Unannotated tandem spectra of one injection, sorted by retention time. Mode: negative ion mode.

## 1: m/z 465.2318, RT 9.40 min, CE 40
78.9578(167)
140.0106(43)
196.0371(80)
267.2328(345)
268.2363(999)

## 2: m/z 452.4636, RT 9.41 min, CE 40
78.9578(136)
140.0107(41)
196.0373(85)
255.2328(999)
256.2363(44)

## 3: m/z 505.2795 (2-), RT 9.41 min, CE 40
78.9579(271)
152.9946(527)
167.0104(198)
218.1599(114)
218.1971(268)
218.2056(278)
218.4601(280)
218.4835(506)
218.5055(135)
253.2167(777)
267.2325(999)
268.2365(112)
373.1466(103)
505.2842(544)

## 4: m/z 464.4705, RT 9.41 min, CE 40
78.9578(115)
140.0106(48)
196.0372(85)
267.2329(999)
268.2361(52)

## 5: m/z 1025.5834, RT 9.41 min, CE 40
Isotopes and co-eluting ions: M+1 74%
78.9578(739)
96.9684(66)
152.9947(999)
217.8907(252)
217.9170(55)
267.2325(563)
560.2983(293)
1025.5885(325)

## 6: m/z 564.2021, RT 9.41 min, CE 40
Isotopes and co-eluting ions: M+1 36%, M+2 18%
78.9578(999)
143.1208(165)
152.9943(942)
196.8947(339)
217.8302(197)
217.8743(637)
217.9137(371)
224.8284(287)
227.2013(395)
253.2160(183)
267.2323(957)
360.2563(155)
381.2054(214)
564.2053(516)

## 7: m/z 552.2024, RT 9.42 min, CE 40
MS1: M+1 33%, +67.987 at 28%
50.9389(243)
62.9426(197)
78.9579(999)
152.9944(757)
224.8052(542)
248.7412(221)
255.2327(410)
282.9969(251)
364.8506(242)
486.0961(238)
552.2016(464)

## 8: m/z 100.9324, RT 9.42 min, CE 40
85.9998(35)
100.9323(999)

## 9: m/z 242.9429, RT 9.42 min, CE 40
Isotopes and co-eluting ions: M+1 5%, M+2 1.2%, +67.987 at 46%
118.9650(205)
146.9600(693)
174.9551(999)

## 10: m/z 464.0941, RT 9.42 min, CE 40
78.9578(106)
196.0370(81)
267.2329(999)

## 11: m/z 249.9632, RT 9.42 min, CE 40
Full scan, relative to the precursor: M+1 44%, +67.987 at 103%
79.9561(771)
112.9844(999)
113.9879(796)
154.0531(153)
221.2418(180)
221.2784(130)
224.8386(199)

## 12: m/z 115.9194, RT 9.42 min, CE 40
99.9245(302)
115.9196(999)

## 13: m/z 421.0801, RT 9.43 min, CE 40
78.9578(76)
110.9840(61)
167.0105(61)
253.2173(999)

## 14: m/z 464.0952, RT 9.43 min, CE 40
78.9578(122)
140.0109(40)
196.0373(74)
267.2331(999)

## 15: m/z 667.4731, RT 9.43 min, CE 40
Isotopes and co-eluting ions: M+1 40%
78.9581(233)
100.9323(304)
115.0728(112)
115.9194(999)
130.9431(551)
152.9947(125)
168.0552(101)
217.8514(638)
217.8783(648)
252.9374(135)
267.2332(616)
464.2780(195)
526.5892(116)

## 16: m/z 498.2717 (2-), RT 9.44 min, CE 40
78.9578(157)
152.9949(383)
218.1882(110)
218.2184(301)
218.2552(425)
218.2862(155)
218.8097(235)
218.8317(409)
218.8524(218)
253.2168(999)
254.2201(124)
429.2094(107)
498.2745(300)
706.0693(106)

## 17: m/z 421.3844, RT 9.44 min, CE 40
78.9578(87)
110.9841(72)
167.0105(83)
253.2174(999)
254.2205(65)

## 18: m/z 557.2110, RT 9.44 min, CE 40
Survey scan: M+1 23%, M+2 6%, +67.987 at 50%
78.9578(142)
110.9838(96)
112.9847(50)
167.0108(155)
253.2171(999)
357.1696(46)
421.2358(541)
489.2198(288)

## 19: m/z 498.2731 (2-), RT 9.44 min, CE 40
78.9577(262)
86.5745(105)
97.0740(121)
152.9946(460)
182.6615(133)
220.1596(660)
253.2181(999)
299.9131(120)
498.2759(462)
743.3290(143)
785.0776(155)

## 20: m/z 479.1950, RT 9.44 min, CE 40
78.9578(101)
253.2175(192)
267.2321(58)
268.2361(109)
281.2484(490)
282.2519(999)
421.2375(85)

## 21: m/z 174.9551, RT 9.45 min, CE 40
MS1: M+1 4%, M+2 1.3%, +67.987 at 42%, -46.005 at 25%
118.9651(350)
146.9603(999)
160.9759(64)
174.9552(130)

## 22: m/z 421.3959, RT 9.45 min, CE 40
78.9578(98)
110.9841(79)
167.0106(87)
253.2175(999)
254.2205(47)

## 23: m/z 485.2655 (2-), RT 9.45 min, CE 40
78.9578(224)
152.9943(524)
218.3129(182)
218.3645(119)
218.4589(164)
218.4808(751)
218.5033(136)
227.2010(999)
253.2171(742)
407.1443(118)
485.2677(563)
532.0309(112)
700.8116(124)
743.3554(114)

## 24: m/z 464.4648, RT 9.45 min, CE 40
78.9578(122)
140.0105(45)
196.0372(79)
267.2331(999)
268.2364(50)

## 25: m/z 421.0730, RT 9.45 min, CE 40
78.9578(80)
110.9840(65)
167.0105(91)
253.2174(999)

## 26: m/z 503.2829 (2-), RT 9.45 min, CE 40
86.5526(161)
88.2388(154)
147.7934(161)
152.9946(203)
172.7834(163)
204.5404(164)
218.1884(507)
218.2309(457)
224.8296(286)
267.2331(999)
330.3674(150)
392.8849(168)
503.2831(287)
530.5056(175)

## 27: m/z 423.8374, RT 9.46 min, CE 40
78.9578(166)
110.9840(105)
167.0106(92)
168.0140(44)
169.0148(56)
227.2009(116)
253.2171(562)
254.2205(483)
255.2234(999)
256.2264(54)

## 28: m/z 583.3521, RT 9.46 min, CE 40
78.9577(239)
110.8721(44)
146.9598(311)
152.9952(251)
174.9550(642)
242.9437(303)
253.2181(53)
267.2333(999)
310.9310(174)
583.3508(409)

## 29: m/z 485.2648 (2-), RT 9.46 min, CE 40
78.9579(500)
89.1777(106)
143.2289(111)
152.9952(624)
199.3483(149)
218.3019(186)
218.3416(378)
218.4154(147)
224.8291(225)
227.2007(754)
228.2050(137)
253.2173(999)
401.7773(140)
485.2638(783)

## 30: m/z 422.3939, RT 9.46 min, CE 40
78.9578(117)
110.9840(79)
167.0105(99)
253.2171(278)
254.2206(999)

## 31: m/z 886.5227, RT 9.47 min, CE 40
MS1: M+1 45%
69.9803(92)
78.9577(234)
164.0737(89)
218.8045(198)
218.8248(360)
218.8465(229)
218.8737(123)
253.2169(335)
267.2321(999)
421.2372(242)
464.2768(805)
563.5599(100)
856.4789(102)
873.4332(114)

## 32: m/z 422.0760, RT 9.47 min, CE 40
78.9578(159)
110.9840(121)
167.0104(131)
253.2173(999)
254.2204(511)

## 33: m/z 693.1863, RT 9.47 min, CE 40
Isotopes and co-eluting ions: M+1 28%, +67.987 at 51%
53.0318(54)
78.9577(102)
81.9479(49)
110.9842(87)
112.9845(342)
167.0107(190)
180.9707(51)
218.7970(298)
218.8236(167)
253.2168(999)
421.2343(239)
489.2221(429)
524.8030(52)
554.6135(61)

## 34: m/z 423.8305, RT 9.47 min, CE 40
78.9578(180)
110.9840(105)
167.0103(103)
169.0147(54)
227.2010(94)
253.2171(567)
254.2204(475)
255.2233(999)
256.2261(62)

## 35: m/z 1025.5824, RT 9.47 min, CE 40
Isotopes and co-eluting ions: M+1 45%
78.9578(689)
96.9682(64)
152.9946(999)
267.2327(517)
560.2994(280)
1025.5880(275)

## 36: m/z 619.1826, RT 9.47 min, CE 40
78.9578(492)
96.9687(57)
152.9947(999)
167.0101(41)
218.1060(145)
421.2356(395)
505.1897(70)

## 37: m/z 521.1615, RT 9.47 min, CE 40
78.9574(132)
112.9843(999)
152.9947(75)
179.8909(51)
180.9720(126)
193.9076(54)
196.8937(57)
248.9599(412)
316.9480(116)
521.1629(161)

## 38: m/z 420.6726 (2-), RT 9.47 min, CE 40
78.9578(101)
110.9839(87)
167.0105(100)
253.2171(999)

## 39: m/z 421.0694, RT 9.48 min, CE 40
78.9578(82)
110.9840(68)
167.0105(100)
253.2172(999)

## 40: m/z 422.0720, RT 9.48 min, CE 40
78.9578(288)
110.9840(189)
167.0104(159)
253.2172(999)
254.2205(896)

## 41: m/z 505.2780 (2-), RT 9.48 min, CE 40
78.9577(587)
110.9841(182)
152.9943(417)
164.9264(185)
167.0100(409)
250.9634(75)
253.2166(999)
267.2330(568)
303.4605(88)
373.1479(433)
405.6051(88)
421.2365(95)
505.2822(388)
971.6595(77)

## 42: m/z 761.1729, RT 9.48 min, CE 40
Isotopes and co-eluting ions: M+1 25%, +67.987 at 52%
78.9577(140)
99.0024(111)
112.9845(551)
167.0115(178)
214.9207(145)
217.8496(597)
217.8765(999)
253.2172(986)
421.2377(283)
489.2252(483)
611.6341(153)
682.8001(144)

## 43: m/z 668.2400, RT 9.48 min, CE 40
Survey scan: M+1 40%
56.9201(104)
81.0142(131)
100.9323(175)
115.9193(999)
116.9195(180)
130.9430(452)
151.0334(140)
267.2331(691)
463.6848(145)
464.2791(375)
468.4447(115)

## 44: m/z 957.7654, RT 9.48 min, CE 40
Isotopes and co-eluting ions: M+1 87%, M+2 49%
78.9577(103)
110.9835(89)
156.1144(56)
167.0109(111)
218.8068(84)
218.8271(161)
218.8476(140)
218.9242(80)
253.2167(999)
254.2216(60)
315.8538(64)
421.2346(815)
430.4715(56)
937.8718(71)

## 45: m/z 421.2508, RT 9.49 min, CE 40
78.9578(114)
110.9840(87)
167.0104(98)
253.2172(999)
254.2206(45)

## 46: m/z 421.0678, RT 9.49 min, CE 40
78.9578(89)
110.9839(78)
167.0104(102)
253.2172(999)

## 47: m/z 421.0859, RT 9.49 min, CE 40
78.9578(110)
110.9839(84)
167.0104(101)
253.2172(999)

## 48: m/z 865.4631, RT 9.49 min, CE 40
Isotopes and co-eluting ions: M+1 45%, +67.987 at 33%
78.9578(164)
110.9844(103)
167.0102(117)
253.2171(999)
421.2356(712)
865.4603(83)

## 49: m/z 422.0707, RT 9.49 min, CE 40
78.9578(342)
110.9840(209)
167.0105(172)
185.0211(43)
253.2171(966)
254.2205(999)

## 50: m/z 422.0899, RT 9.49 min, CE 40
78.9578(92)
110.9840(84)
167.0104(131)
253.2173(999)
254.2205(516)

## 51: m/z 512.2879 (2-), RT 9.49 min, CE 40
78.9578(163)
152.9947(355)
253.2174(65)
267.2326(999)
268.2367(42)
303.4470(45)
512.2877(456)
757.3500(96)

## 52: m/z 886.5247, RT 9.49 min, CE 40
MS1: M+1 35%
78.9580(230)
96.0075(86)
224.8353(117)
228.1888(93)
253.2168(481)
267.2328(999)
283.2362(94)
421.2407(245)
464.2769(944)

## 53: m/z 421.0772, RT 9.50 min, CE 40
78.9578(124)
110.9840(90)
167.0104(100)
253.2171(999)

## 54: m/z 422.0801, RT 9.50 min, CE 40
78.9578(241)
110.9839(163)
167.0104(172)
185.0210(45)
253.2171(999)
254.2204(948)

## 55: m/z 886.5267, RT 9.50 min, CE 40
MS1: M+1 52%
78.9579(141)
141.1716(71)
218.7561(76)
218.7851(80)
218.8099(205)
218.8308(263)
218.8500(150)
253.2179(378)
267.2323(999)
421.2362(265)
464.2787(877)
478.0066(94)
674.3616(80)
749.7625(83)

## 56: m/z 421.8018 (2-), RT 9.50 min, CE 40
78.9578(89)
110.9839(81)
167.0105(101)
253.2172(999)
254.2205(131)

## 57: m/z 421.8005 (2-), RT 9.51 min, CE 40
78.9578(82)
110.9840(79)
167.0105(111)
253.2173(999)
254.2203(134)

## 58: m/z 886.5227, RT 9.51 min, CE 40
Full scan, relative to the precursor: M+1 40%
78.9577(269)
210.9377(99)
216.9417(94)
218.8051(244)
218.8267(409)
218.8493(251)
218.8779(100)
253.2166(324)
267.2336(999)
421.2357(273)
464.2758(806)
781.7424(112)

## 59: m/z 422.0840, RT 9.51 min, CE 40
78.9578(302)
110.9840(196)
167.0105(167)
253.2172(971)
254.2205(999)

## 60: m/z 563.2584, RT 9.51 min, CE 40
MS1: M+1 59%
53.9389(43)
78.9578(132)
112.9844(93)
152.9943(264)
217.8625(76)
217.9012(229)
224.8187(54)
224.8398(72)
227.2010(63)
267.2324(999)
290.9493(67)
324.9627(49)
379.2091(49)
495.2713(577)

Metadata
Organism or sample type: Edwardsiella tarda
Instrument: Agilent 6470A
Sample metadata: treatment: exogenous L-arginine; strain: ATCC 15947; material: Bacterial cells; time: 5 h; medium: M9 minimal medium; sample source: Wild-type
Data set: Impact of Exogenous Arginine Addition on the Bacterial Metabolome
